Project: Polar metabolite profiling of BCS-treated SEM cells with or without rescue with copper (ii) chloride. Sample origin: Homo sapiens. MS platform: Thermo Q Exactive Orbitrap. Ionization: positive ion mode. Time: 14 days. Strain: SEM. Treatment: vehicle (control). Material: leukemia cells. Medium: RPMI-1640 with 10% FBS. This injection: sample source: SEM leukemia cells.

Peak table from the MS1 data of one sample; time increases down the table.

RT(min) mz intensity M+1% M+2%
0.27 117.959 6.4e4 - -
0.29 183.017 6.6e4 - -
0.32 115.964 1.3e5 - -
0.34 139.988 2.8e5 - -
0.34 216.979 1.2e5 - -
0.34 200.968 1.2e5 - -
0.39 178.986 2.6e5 - -
0.39 209.013 2.4e5 - -
0.39 169.002 1.3e5 - -
0.39 130.164 6.6e4 - -
0.41 193.002 7.1e5 9 39
0.41 180.982 1.1e5 - -
0.41 181.014 7.5e4 - -
0.43 207.017 6.5e5 - -
0.43 156.991 2.1e5 - -
0.43 184.002 8.7e4 - -
0.43 158.986 8.3e4 - -
0.43 208.934 7.7e4 - -
0.46 214.984 3.0e5 - -
0.48 165.991 1.7e5 - -
0.50 167.986 6.4e4 - -
0.57 141.983 1.1e5 - -
0.87 339.310 7.4e4 - -
0.90 210.196 6.9e4 - -
1.06 244.932 6.0e4 - -
1.14 144.982 5.5e5 - -
1.17 146.980 2.0e5 - -
1.24 199.217 7.3e4 - -
1.27 182.190 1.8e5 - -
1.29 322.909 7.1e4 - -
1.50 171.102 6.1e4 - -
1.70 767.557 4.0e5 - -
1.73 385.272 6.4e5 28 -
1.73 884.537 6.0e5 86 -
1.73 794.586 3.5e5 - -
1.73 367.004 1.7e5 - -
1.73 337.329 1.3e5 - -
1.75 280.263 3.0e5 - -
1.75 909.542 2.1e5 - -
1.78 411.361 7.3e5 32 -
1.78 603.533 6.7e5 44 -
1.78 930.602 6.3e5 45 -
1.78 774.536 6.2e5 - -
1.78 812.539 6.2e5 50 -
1.78 869.365 5.6e5 61 -
1.78 625.515 5.1e5 - -
1.78 684.550 4.7e5 - -
1.78 901.339 4.5e5 - -
1.78 87.839 4.2e5 - -
1.78 816.570 4.0e5 - -
1.78 658.537 3.9e5 - -
1.78 395.365 3.6e5 - -
1.78 928.587 3.6e5 - -
1.78 397.345 3.5e5 - -
1.78 876.552 3.1e5 - -
1.78 610.536 3.1e5 - -
1.78 864.563 2.4e5 - -
1.78 211.180 2.4e5 - -
1.78 341.304 2.1e5 - -
1.80 520.508 7.5e5 - -
1.80 84.284 7.2e5 - -
1.80 612.551 6.6e5 50 -
1.80 878.563 6.2e5 54 -
1.80 685.196 6.0e5 - -
1.80 740.518 6.0e5 - -
1.80 518.368 5.8e5 - -
1.80 449.336 5.5e5 - -
1.80 672.269 5.2e5 - -
1.80 339.288 5.2e5 - -
1.80 732.335 5.0e5 - -
1.80 686.565 4.7e5 - -
1.80 686.195 4.6e5 - -
1.80 429.287 4.5e5 - -
1.80 313.273 4.3e5 - -
1.80 89.952 4.2e5 - -
1.80 85.393 3.7e5 - -
1.80 646.252 3.6e5 - -
1.80 637.301 3.6e5 - -
1.80 610.179 3.4e5 - -
1.80 536.504 3.3e5 - -
1.80 611.180 2.5e5 - -
1.80 584.523 2.3e5 - -
1.82 824.609 7.0e5 - -
1.82 764.550 6.8e5 52 -
1.82 638.567 5.8e5 58 -
1.82 820.579 5.7e5 53 -
1.82 438.970 4.8e5 - -
1.82 758.214 4.6e5 72 -
1.82 702.537 4.5e5 - -
1.82 818.564 4.3e5 - -
1.82 92.844 3.9e5 - -
1.82 190.050 3.7e5 - -
1.82 728.553 3.0e5 - -
1.82 88.288 2.9e5 - -
1.82 92.620 2.9e5 - -
1.82 568.215 2.5e5 - -
1.82 83.616 2.1e5 - -
1.85 742.533 7.0e5 63 -
1.85 466.173 6.9e5 - -
1.85 92.732 6.8e5 - -
